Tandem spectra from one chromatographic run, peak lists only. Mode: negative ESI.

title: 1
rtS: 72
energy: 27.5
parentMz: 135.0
productMz: [90.9,92.0,134.9]
relInt: [1,3,100]

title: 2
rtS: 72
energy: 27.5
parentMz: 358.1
productMz: [261.1,276.1,277.1,278.1,279.1]
relInt: [5,45,11,100,19]

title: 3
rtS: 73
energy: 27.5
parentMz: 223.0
productMz: [205.0,206.0]
relInt: [29,100]

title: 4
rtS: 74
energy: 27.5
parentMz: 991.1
productMz: [485.2,486.2,665.0,666.1,750.1,767.9,827.2,828.0,912.0,930.2]
relInt: [35,29,42,78,28,16,32,100,51,20]

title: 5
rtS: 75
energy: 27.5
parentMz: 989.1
productMz: [383.2,485.2,605.1,664.9,707.3,749.1,767.2,827.1,869.2,911.2]
relInt: [9,67,23,67,9,29,9,100,8,21]

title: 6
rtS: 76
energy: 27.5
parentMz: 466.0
productMz: [162.0,187.9,205.2,206.1,223.1]
relInt: [6,6,9,24,100]

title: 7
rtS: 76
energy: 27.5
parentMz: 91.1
productMz: [58.9,70.9,89.0,90.9]
relInt: [6,8,4,100]

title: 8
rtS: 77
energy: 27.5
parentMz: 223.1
productMz: [205.1,206.1]
relInt: [37,100]

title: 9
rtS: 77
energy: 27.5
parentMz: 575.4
productMz: [221.1,344.2,464.4,493.9,515.2,530.6,531.3,536.3,545.2,557.6]
relInt: [9,10,8,29,59,10,12,100,58,13]

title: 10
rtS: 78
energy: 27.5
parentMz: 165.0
productMz: [121.1,136.9,138.0,149.0,164.9]
relInt: [6,93,6,13,100]

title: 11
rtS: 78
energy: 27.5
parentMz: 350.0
productMz: [141.0,220.9,221.9,270.1,306.1]
relInt: [14,100,7,8,4]

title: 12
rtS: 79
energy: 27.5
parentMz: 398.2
productMz: [175.1,218.0,219.0]
relInt: [5,100,12]

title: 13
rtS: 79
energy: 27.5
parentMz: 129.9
productMz: [129.3,129.9]
relInt: [5,100]

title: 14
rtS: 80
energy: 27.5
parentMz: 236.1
productMz: [192.0]
relInt: [100]

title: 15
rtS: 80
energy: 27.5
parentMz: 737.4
productMz: [575.1,596.2,617.2,626.0,656.0,656.7,677.3,698.2,707.1]
relInt: [13,16,14,15,96,7,60,100,58]

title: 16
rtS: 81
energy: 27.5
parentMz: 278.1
productMz: [100.9,116.1,158.2,161.0,188.1,218.1,230.0,259.9]
relInt: [7,14,6,10,100,13,46,11]

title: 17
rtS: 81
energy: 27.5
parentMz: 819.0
productMz: [656.0,677.4,698.3,707.0,737.3,758.3,759.0,779.1,779.8,788.2]
relInt: [20,26,18,13,100,58,12,62,10,33]

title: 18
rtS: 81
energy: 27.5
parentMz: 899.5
productMz: [698.3,737.2,758.4,779.3,818.1,818.8,839.5,860.2,860.9,869.3]
relInt: [17,56,34,25,100,34,69,89,16,61]

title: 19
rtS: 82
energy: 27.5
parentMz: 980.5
productMz: [728.3,779.3,818.2,839.2,860.3,869.1,899.3,920.3,941.3,950.3]
relInt: [10,13,48,28,37,26,100,52,71,29]

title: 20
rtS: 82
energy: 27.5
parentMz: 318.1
productMz: [274.0]
relInt: [100]

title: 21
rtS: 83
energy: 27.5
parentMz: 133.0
productMz: [133.1]
relInt: [100]

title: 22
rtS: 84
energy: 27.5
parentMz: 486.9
productMz: [243.1]
relInt: [100]

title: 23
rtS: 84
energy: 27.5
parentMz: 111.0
productMz: [111.0]
relInt: [100]

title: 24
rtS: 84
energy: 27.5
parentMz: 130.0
productMz: [57.0,59.0,97.0,99.1,113.1,130.2]
relInt: [1,1,1,1,1,100]

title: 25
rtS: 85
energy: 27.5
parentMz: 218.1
productMz: [88.0,146.1]
relInt: [100,7]

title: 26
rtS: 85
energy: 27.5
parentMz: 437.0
productMz: [218.2]
relInt: [100]

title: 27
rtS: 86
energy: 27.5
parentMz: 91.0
productMz: [58.9,71.0,88.9,90.9]
relInt: [7,12,4,100]

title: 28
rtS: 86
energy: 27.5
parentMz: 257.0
productMz: [124.9]
relInt: [100]

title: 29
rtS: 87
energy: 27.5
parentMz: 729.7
productMz: [391.4,471.2,524.9,580.2,665.7,667.1,668.8,686.2,711.2,720.9]
relInt: [30,42,30,24,27,25,43,32,100,64]

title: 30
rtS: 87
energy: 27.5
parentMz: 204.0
productMz: [159.9,161.1]
relInt: [100,6]

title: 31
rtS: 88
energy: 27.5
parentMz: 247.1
productMz: [118.0,128.0]
relInt: [100,55]

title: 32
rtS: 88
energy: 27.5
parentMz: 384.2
productMz: [128.9,134.3,135.0,136.0,176.1,188.0,248.0,249.2,254.0,255.1]
relInt: [7,7,100,5,18,24,73,10,62,5]

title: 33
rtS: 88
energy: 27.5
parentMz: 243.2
productMz: [180.0,198.1,199.0,201.2]
relInt: [5,100,5,16]

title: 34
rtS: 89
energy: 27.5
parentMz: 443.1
productMz: [326.1,327.1,355.2,357.2,381.2,399.2,400.3,401.1,402.2,425.1]
relInt: [81,16,12,23,43,62,21,100,22,25]

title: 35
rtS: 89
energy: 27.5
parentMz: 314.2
productMz: [152.0]
relInt: [100]

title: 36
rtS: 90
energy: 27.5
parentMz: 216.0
productMz: [79.9,80.9,136.0,137.1,216.0]
relInt: [14,16,100,8,11]

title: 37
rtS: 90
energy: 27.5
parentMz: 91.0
productMz: [58.9,71.0,89.0,90.9]
relInt: [6,9,5,100]

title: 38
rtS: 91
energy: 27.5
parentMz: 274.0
productMz: [171.1,173.1,174.0,176.0,177.1,192.1,193.9,256.0]
relInt: [9,66,5,100,8,5,19,11]

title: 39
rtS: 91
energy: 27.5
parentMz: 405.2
productMz: [151.9,179.1,182.1,212.2,220.9,272.0,290.0,293.1,362.0]
relInt: [30,12,10,11,11,23,53,12,100]

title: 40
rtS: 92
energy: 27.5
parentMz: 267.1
productMz: [134.9]
relInt: [100]

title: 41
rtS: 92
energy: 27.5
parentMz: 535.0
productMz: [267.2]
relInt: [100]

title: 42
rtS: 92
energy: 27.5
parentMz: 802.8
productMz: [267.1,534.5,535.1]
relInt: [64,10,100]

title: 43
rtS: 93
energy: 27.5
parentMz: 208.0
productMz: [73.9,133.0]
relInt: [100,20]

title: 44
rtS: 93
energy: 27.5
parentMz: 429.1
productMz: [134.9]
relInt: [100]

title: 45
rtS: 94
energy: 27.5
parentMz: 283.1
productMz: [150.9,152.0]
relInt: [100,4]

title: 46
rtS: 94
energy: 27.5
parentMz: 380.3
productMz: [263.0,308.1,309.1,362.1]
relInt: [6,100,13,20]

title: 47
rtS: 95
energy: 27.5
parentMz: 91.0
productMz: [59.0,70.9,88.9,91.0]
relInt: [9,11,4,100]

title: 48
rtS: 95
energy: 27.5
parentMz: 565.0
productMz: [282.0]
relInt: [100]

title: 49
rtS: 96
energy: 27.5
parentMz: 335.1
productMz: [241.1,242.1]
relInt: [100,6]

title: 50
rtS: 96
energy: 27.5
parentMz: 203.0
productMz: [123.0,160.0,172.9,174.0,203.0]
relInt: [46,12,100,9,7]

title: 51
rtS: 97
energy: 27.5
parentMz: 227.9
productMz: [80.0,80.9,146.0,147.1,147.9,149.0,164.1]
relInt: [21,14,50,9,100,7,15]

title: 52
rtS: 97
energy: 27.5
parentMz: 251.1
productMz: [135.0,136.0,161.0]
relInt: [100,7,5]

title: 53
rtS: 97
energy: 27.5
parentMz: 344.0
productMz: [190.0,234.0,282.1,285.1,300.0,302.2,326.2]
relInt: [36,7,20,6,100,10,5]

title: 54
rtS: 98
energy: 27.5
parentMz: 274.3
productMz: [173.2,230.1,231.1]
relInt: [10,100,4]

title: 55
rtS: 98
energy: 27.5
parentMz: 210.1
productMz: [192.0]
relInt: [100]

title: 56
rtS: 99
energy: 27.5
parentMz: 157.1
productMz: [115.0,157.1]
relInt: [100,35]

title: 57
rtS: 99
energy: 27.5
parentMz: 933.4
productMz: [743.4,897.3,915.3,916.3]
relInt: [6,4,100,37]

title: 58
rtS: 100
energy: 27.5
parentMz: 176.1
productMz: [115.2,133.0,147.3,148.0,148.9,156.9,176.0]
relInt: [1,1,3,7,1,1,100]

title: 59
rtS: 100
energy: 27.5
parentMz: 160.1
productMz: [116.0,159.9]
relInt: [1,100]

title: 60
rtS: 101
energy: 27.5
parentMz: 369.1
productMz: [169.1,181.0,199.1,202.0,243.0,249.0,261.1,271.2,279.0,352.1]
relInt: [14,20,73,68,71,21,49,19,25,100]

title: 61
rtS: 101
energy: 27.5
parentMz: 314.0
productMz: [270.1]
relInt: [100]

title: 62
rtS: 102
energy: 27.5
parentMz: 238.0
productMz: [194.2]
relInt: [100]

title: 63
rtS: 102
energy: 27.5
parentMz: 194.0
productMz: [123.0,124.0,134.9,194.0]
relInt: [100,5,21,67]

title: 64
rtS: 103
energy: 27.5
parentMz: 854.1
productMz: [272.2,372.0,501.1,581.1,725.1,836.1]
relInt: [11,15,50,12,100,13]

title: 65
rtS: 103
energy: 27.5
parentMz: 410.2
productMz: [229.2,273.2,290.1,349.2,392.1,393.1]
relInt: [4,7,100,6,18,83]

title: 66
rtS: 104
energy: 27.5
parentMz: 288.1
productMz: [208.0,209.1]
relInt: [100,10]

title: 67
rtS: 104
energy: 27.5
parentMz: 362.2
productMz: [180.1,190.1,234.0,235.1,238.0]
relInt: [12,14,100,13,8]

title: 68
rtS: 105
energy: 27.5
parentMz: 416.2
productMz: [124.9,126.0,158.1,176.1,218.0,230.0,290.0,373.2,374.1,399.2]
relInt: [100,5,4,7,5,27,25,35,21,5]

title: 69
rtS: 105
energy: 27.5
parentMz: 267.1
productMz: [194.1,206.0,223.0,249.9,251.0]
relInt: [7,62,16,100,5]

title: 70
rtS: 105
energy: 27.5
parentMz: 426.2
productMz: [135.0,136.0,158.0,176.1,217.9,229.9,283.1,290.1,291.2,384.1]
relInt: [100,5,15,5,10,19,4,54,5,14]

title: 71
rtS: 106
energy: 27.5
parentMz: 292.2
productMz: [100.9,130.1,161.0,172.0,202.0,232.0,244.1,274.1]
relInt: [4,14,6,4,100,10,41,8]

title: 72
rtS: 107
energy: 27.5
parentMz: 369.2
productMz: [169.0,181.2,199.1,202.1,243.0,249.0,261.0,271.2,279.0,352.1]
relInt: [7,9,42,32,29,10,21,10,9,100]

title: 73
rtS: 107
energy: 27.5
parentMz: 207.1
productMz: [189.9]
relInt: [100]

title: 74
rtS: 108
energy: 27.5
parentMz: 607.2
productMz: [224.0,270.2,314.0,427.2,444.7,445.3,517.1]
relInt: [5,6,23,13,4,17,100]

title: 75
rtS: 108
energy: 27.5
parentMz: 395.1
productMz: [135.0,315.1,316.1]
relInt: [5,100,17]

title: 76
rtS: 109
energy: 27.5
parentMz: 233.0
productMz: [153.0]
relInt: [100]

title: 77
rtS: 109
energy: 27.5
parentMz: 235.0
productMz: [80.9,152.9,154.0,155.1]
relInt: [4,62,100,10]

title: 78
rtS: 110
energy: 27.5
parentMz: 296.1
productMz: [133.0,150.0,150.9,206.0,264.2]
relInt: [8,100,7,15,7]

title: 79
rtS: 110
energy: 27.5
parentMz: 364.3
productMz: [277.0,278.1,319.1]
relInt: [100,13,5]

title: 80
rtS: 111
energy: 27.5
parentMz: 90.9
productMz: [59.0,71.1,88.9,90.9]
relInt: [6,10,4,100]

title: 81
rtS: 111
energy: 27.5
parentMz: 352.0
productMz: [308.1]
relInt: [100]

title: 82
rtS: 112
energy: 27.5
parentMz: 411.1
productMz: [127.9,134.0,282.0]
relInt: [100,74,18]

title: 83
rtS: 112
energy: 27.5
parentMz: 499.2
productMz: [226.1,254.1,272.0]
relInt: [8,12,100]

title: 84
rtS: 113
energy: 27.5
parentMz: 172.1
productMz: [154.0,172.1]
relInt: [100,20]

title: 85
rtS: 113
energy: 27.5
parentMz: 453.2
productMz: [221.2,231.1,337.2,435.1]
relInt: [7,100,7,5]

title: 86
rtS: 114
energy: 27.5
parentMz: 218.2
productMz: [174.1,175.1]
relInt: [100,7]

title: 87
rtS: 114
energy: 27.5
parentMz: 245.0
productMz: [129.0,170.0,173.0,227.1]
relInt: [6,7,100,20]

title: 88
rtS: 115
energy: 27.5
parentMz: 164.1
productMz: [147.0,164.0]
relInt: [100,49]

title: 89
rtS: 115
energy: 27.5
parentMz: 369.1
productMz: [190.0,207.2,259.0,261.1,279.1,321.2,333.2,351.1,352.1,369.0]
relInt: [20,9,34,37,38,9,68,100,9,9]

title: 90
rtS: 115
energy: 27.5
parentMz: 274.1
productMz: [192.1,194.0,195.1]
relInt: [7,100,6]

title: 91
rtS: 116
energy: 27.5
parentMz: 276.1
productMz: [192.0,193.1,194.1,195.0,196.1]
relInt: [5,11,54,100,10]

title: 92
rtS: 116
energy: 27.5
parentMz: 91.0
productMz: [58.9,70.9,88.9,90.9]
relInt: [5,10,4,100]

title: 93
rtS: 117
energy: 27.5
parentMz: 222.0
productMz: [178.0]
relInt: [100]

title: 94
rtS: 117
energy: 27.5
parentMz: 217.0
productMz: [79.9,81.0,137.0,138.0,216.9]
relInt: [6,16,100,8,10]

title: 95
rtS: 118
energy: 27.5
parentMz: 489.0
productMz: [178.0,221.9]
relInt: [49,100]

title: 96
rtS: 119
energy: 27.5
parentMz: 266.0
productMz: [134.0]
relInt: [100]

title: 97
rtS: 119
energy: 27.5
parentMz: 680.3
productMz: [194.1,220.9,341.0,383.1,407.2,485.2,486.2,585.9,662.9,672.0]
relInt: [6,15,6,29,15,100,9,9,9,9]

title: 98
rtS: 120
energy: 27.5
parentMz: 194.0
productMz: [121.0,139.0,148.9,149.9,166.0,179.0,194.1]
relInt: [12,6,100,5,8,29,83]

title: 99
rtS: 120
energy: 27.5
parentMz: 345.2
productMz: [263.1,265.1,266.1]
relInt: [20,100,12]

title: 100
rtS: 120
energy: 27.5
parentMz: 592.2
productMz: [193.1,237.0,239.1,354.2,533.2,573.3,574.1,575.1]
relInt: [13,77,8,11,100,28,10,4]

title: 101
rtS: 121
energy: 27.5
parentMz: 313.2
productMz: [233.0,234.1]
relInt: [100,13]

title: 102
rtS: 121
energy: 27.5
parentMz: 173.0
productMz: [79.9,92.9,109.0,146.0,154.0,172.9]
relInt: [4,18,2,9,1,100]

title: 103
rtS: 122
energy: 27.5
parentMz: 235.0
productMz: [74.0,160.0,190.9]
relInt: [9,100,61]

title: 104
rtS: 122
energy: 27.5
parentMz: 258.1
productMz: [81.0,178.0,179.1]
relInt: [7,100,11]

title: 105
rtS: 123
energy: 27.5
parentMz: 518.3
productMz: [194.0]
relInt: [100]

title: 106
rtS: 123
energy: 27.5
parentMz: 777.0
productMz: [258.0]
relInt: [100]

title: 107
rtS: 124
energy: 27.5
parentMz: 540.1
productMz: [194.1,216.1,258.1,276.0,277.0,288.2,327.0,345.0,378.1,522.0]
relInt: [28,28,22,100,21,58,30,41,66,29]

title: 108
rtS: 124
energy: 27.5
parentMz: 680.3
productMz: [194.1,221.0,338.0,383.2,407.1,408.2,409.3,485.1,486.1]
relInt: [14,18,9,16,48,6,4,100,12]

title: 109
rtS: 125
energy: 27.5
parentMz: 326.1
productMz: [164.0,236.0,266.0,278.0,308.2]
relInt: [17,100,6,54,4]

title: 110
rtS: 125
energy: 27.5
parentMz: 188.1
productMz: [144.0]
relInt: [100]

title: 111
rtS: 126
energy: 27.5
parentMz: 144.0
productMz: [144.0]
relInt: [100]

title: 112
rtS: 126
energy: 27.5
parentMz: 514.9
productMz: [164.1,187.9,236.0,326.1]
relInt: [5,100,13,76]

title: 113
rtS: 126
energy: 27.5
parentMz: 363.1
productMz: [222.0,237.1,238.1,268.0,280.9,283.1]
relInt: [10,100,12,4,5,13]

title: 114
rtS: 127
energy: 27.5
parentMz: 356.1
productMz: [194.2]
relInt: [100]

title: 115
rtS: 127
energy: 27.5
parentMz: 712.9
productMz: [356.1]
relInt: [100]

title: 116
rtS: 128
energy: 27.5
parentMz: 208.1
productMz: [120.0,121.0,145.1,146.1,164.0,190.0]
relInt: [19,8,4,7,100,7]

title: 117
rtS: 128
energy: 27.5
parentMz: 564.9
productMz: [194.0,355.1,356.2]
relInt: [6,5,100]

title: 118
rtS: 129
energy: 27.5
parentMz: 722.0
productMz: [203.0,275.1,317.2,356.2,365.0]
relInt: [10,27,7,10,100]

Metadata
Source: Rattus norvegicus
MS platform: Thermo Q Exactive Orbitrap
Sample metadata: method: negative mode, reversed phase C18-PFP; material: brain tissue; chromatography: Reversed phase; ACE Excel 2 C18-PFP (100 x 2.1mm, 2um)
Study: Cocaine administration and withdrawal
